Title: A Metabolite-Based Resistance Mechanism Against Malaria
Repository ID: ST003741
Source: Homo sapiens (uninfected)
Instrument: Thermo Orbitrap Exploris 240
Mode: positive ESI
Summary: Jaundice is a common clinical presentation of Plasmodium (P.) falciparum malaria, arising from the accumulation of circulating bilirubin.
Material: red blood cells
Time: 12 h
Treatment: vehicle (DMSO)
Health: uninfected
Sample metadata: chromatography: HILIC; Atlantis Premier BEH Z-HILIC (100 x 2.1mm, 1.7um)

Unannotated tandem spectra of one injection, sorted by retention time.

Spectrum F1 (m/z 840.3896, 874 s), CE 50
110.0715 999
115.1022 376
120.0806 542
454.5306 372
493.2071 378
801.8896 424

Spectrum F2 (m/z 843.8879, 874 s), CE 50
428.9644 999

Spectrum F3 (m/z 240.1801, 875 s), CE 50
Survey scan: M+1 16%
57.2399 999
105.8157 914
116.7257 744
173.0386 956

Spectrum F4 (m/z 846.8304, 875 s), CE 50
402.8293 848
410.9543 822
418.9165 903
439.5448 794
444.5342 855
453.9045 808
507.5372 865
521.9583 999
525.0554 857
563.7007 891
583.9932 891
596.4805 954
638.3503 844
656.2361 894
659.7688 912
728.9299 961
765.3273 775
768.2972 914

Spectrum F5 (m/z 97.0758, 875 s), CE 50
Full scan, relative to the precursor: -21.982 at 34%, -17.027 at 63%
97.0759 999

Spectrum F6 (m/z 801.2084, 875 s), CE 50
84.0810 457
86.0962 357
98.8811 382
110.0715 999
203.0943 329
300.7590 326
541.1260 335

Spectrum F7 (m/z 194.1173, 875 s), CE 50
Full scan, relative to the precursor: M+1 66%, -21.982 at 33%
58.0652 233
107.0493 287
135.0440 999
191.8172 67
194.1178 622

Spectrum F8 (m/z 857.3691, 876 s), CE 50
1878.7166 769
2104.1350 809
5201.1704 957
5743.5649 999

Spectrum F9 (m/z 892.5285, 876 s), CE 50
110.0710 999
120.0810 176
129.1027 409
635.7054 120

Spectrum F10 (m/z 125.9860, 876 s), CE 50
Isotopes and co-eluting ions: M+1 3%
80.1022 297
84.9596 599
108.0445 999

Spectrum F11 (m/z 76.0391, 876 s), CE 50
52.2852 464
53.1571 518
58.1685 424
61.2602 562
67.2541 480
67.6453 508
76.0395 999

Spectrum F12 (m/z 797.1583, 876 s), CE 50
876.2863 999
1584.6746 803
